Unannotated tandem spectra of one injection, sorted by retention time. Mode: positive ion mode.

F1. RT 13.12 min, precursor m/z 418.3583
strong (>30%): 221.892 244.861 258.888 269.108 309.852 340.755 352.829 373.818 394.963 418.356

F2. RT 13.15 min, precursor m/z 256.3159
strong (>30%): 251.909
medium (5-30%): 115.964 117.958 185.926 194.940 215.893 216.973 219.176 228.894 253.901

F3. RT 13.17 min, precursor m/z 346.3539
strong (>30%): 310.310 328.319
medium (5-30%): 230.890 280.297 292.299 293.280 311.308 328.366 329.326 329.351

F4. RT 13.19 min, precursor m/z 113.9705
strong (>30%): 98.006 98.017 107.013 111.026
medium (5-30%): 106.935 107.098

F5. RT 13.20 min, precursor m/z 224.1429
strong (>30%): 91.054 93.070 119.050 165.053
medium (5-30%): 121.065 132.966 147.990 148.991 155.975 166.056

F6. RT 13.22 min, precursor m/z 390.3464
strong (>30%): 101.056 132.074 149.021 167.035 256.926 348.830 371.238 372.306
medium (5-30%): 190.046 307.870

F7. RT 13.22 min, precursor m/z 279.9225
strong (>30%): 149.022 201.042 219.057
medium (5-30%): 153.069 154.958 173.051 183.034 219.076 220.060 235.906

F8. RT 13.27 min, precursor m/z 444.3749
strong (>30%): 86.059 105.039 118.084 123.053 133.103 184.073 312.844 317.230 326.813 425.302

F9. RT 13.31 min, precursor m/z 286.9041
strong (>30%): 233.902 248.898 249.902 251.913 252.915 253.904 259.883 265.879 266.919 282.902

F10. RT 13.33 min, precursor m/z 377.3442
strong (>30%): 141.065 142.077 157.101 158.103 159.115
medium (5-30%): 144.097 157.123 160.123 163.147 171.116

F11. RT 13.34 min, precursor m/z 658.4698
strong (>30%): 201.094 202.100 246.090
medium (5-30%): 118.085 143.026 184.090 203.102 247.091 596.426 614.426

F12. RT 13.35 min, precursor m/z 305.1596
strong (>30%): 193.013
medium (5-30%): 109.029 113.061 137.022 165.018 194.017 211.022
weak (<5%): 81.036 119.012 193.051

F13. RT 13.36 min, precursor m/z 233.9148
strong (>30%): 95.085 110.914 151.938 155.011 159.982 160.071 173.093 175.079 179.998 212.912

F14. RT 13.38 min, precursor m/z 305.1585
strong (>30%): 193.012 211.023
medium (5-30%): 109.026 137.023 165.018 194.016
weak (<5%): 81.034 107.013 113.062 212.023

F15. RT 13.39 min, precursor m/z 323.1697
strong (>30%): 193.012 305.138
medium (5-30%): 81.033 109.029 137.022 165.017 194.016 211.023 306.143
weak (<5%): 211.037

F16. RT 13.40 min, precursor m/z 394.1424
strong (>30%): 115.962 116.984 125.134 251.181 252.184 280.154 293.219 331.817 360.264 377.319

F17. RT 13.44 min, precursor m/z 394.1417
strong (>30%): 83.084 133.981 149.023 169.107 209.140 268.910 279.902 347.887 350.895 368.935

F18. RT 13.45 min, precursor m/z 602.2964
strong (>30%): 268.002 283.997 322.013 584.240 585.248
medium (5-30%): 226.941 268.032 284.994 285.004 448.243

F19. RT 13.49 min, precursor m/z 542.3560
strong (>30%): 199.130 246.899 256.894 318.073 346.837 447.791 464.837 483.251 484.253 508.172

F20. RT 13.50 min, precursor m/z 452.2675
strong (>30%): 125.000 184.072 184.086 276.198 382.810 414.262
medium (5-30%): 250.182 375.295 384.218 433.282

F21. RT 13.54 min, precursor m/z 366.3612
strong (>30%): 307.263
medium (5-30%): 218.884 225.879 307.285 307.319 308.261 366.366
weak (<5%): 132.083 237.183 337.889

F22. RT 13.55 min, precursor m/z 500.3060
strong (>30%): 195.006 199.128 301.849 311.815 394.111 457.231
medium (5-30%): 95.060 106.050 320.828 459.225

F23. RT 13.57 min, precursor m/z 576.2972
strong (>30%): 184.073 203.009 272.991 335.155 337.263 361.225 399.726 456.103 532.201 574.257

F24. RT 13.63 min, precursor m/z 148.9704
strong (>30%): 84.044 92.908 93.057 116.947 116.968 119.957 121.039 123.964 123.974 147.098

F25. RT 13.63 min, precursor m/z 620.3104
strong (>30%): 104.103 184.075 268.003 272.893 283.990 322.022 407.285 576.254 578.251 584.236

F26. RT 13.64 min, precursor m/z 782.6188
strong (>30%): 184.074
medium (5-30%): 118.088 184.096 185.073 263.234 440.828 502.345 599.461 599.506 600.494

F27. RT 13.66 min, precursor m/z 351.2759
strong (>30%): 103.074 167.886 218.899 242.937 277.220 286.874 288.870 347.895 349.161
medium (5-30%): 251.884

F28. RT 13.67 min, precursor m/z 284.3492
strong (>30%): 228.892 233.900 238.874 251.906 256.887 279.901
medium (5-30%): 92.948 221.896 236.878 269.928

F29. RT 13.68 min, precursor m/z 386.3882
strong (>30%): 93.067 148.961 238.028 268.952 277.216 300.285 300.299 309.916 327.972 338.803

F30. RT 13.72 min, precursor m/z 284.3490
strong (>30%): 228.895 233.897 238.881 251.907 256.886 261.895 279.903
medium (5-30%): 116.973 117.961 246.906

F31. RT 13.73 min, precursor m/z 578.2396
strong (>30%): 337.271 473.159 475.148
medium (5-30%): 228.940 294.985 330.831 471.156 474.165 474.199 476.161

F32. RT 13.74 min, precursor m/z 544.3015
strong (>30%): 207.999
medium (5-30%): 109.099 119.087 120.964 248.943 337.272 337.295 338.274 483.069 542.433

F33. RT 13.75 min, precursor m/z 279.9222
strong (>30%): 149.018 149.026 171.033 173.057 201.044 201.056 219.054
medium (5-30%): 154.075 219.071 267.905

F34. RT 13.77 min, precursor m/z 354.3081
strong (>30%): 103.073 115.964 228.864 228.875 249.101 259.892 286.881 288.875 289.882 331.914

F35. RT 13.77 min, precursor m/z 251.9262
strong (>30%): 133.974 193.083 204.902 227.860 234.913
medium (5-30%): 92.944 115.962 117.079 165.070 196.907

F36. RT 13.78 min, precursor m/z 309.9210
strong (>30%): 93.955 165.089 217.884 218.863 220.886 222.906 276.869 286.886
medium (5-30%): 155.144 295.243

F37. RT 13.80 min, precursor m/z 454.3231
strong (>30%): 313.273
medium (5-30%): 216.062 269.171 282.278 314.277 393.238 436.281
weak (<5%): 155.009 282.296 437.283

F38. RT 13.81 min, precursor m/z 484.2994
strong (>30%): 299.257
medium (5-30%): 106.050 155.011 260.055 300.261 300.276 312.254 314.254 379.227 380.222

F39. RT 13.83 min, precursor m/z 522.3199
strong (>30%): 184.072 337.273 337.289 520.340
medium (5-30%): 95.085 184.096 338.280 440.724 495.831 495.850

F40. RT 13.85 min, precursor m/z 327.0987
strong (>30%): 116.975 152.062 228.889 251.910 261.896 263.892 279.902 280.904 281.902 302.920

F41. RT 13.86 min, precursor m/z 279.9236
strong (>30%): 81.069 149.023 149.040 171.039 173.055 176.982 201.044 201.048 219.059 220.061

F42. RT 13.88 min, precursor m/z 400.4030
strong (>30%): 116.971 300.288 312.824 341.206 351.815 353.835 371.839 374.821
medium (5-30%): 212.886 352.950

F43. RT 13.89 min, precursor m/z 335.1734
strong (>30%): 115.964 167.000 174.989 203.022 205.014 217.887 230.873 286.882 288.884 306.896

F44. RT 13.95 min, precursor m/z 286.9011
strong (>30%): 235.897 248.900 251.909 253.905 256.883 258.878 261.888 261.900 285.331
medium (5-30%): 234.905

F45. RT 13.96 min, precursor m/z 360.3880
strong (>30%): 79.982 132.967 135.972 167.037 200.925 263.912 268.302 279.226 283.146 314.822

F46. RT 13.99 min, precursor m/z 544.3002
strong (>30%): 195.004 207.999 337.265 337.277 457.228 457.244 458.237
medium (5-30%): 338.274 439.211 439.227

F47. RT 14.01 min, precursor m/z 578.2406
strong (>30%): 473.158 475.154
medium (5-30%): 228.939 246.947 292.169 474.164
weak (<5%): 171.031 230.935 285.963 476.161

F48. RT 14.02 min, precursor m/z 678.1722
strong (>30%): 292.871 330.889 436.796 573.092 575.063 575.091 642.102 656.111 660.113 660.137

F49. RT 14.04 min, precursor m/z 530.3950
strong (>30%): 250.118
medium (5-30%): 121.076 232.109 233.093 250.145 251.120
weak (<5%): 122.077 186.099 187.084 233.113

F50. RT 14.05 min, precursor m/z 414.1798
strong (>30%): 109.102 229.143 230.147 309.110 328.311 328.323
medium (5-30%): 118.085 310.309 311.314 327.121

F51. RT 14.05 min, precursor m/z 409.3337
strong (>30%): 130.046 147.076 358.813 360.811 362.805 389.287
medium (5-30%): 269.917 332.850 350.821 378.835

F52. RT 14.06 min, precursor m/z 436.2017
strong (>30%): 118.089 140.070 258.900 304.823 320.822 320.835 322.061 350.851 399.100 408.159

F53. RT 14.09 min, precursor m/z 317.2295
strong (>30%): 173.138 196.942 226.907 249.891 251.911 253.906 270.922 271.895 271.919 276.917

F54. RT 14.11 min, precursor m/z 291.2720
strong (>30%): 149.025 228.875 239.901 247.880 257.898 267.890 269.904 283.895 286.875
medium (5-30%): 119.954

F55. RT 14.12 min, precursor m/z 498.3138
strong (>30%): 313.273
medium (5-30%): 314.269 314.289 496.333
weak (<5%): 81.069 155.007 243.042 313.303 495.830 496.339

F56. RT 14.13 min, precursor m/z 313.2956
strong (>30%): 161.969 177.049 193.062 203.878 213.126 219.877 224.924 262.125 267.911 308.974

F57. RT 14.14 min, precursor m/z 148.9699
strong (>30%): 84.041 90.904 102.057 106.944 116.104 116.972 118.070 118.967 123.964 137.047

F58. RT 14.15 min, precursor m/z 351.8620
strong (>30%): 202.895 286.880 347.885 347.889
medium (5-30%): 89.058 167.889 195.120 209.875 288.878 335.280

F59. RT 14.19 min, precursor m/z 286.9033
strong (>30%): 228.894 230.889 233.898 251.908 253.907 258.889 261.895 279.907 281.901 285.333

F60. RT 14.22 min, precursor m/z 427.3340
strong (>30%): 200.166 310.305 313.282 328.325 341.191 355.817 359.205 360.808 383.839 409.319
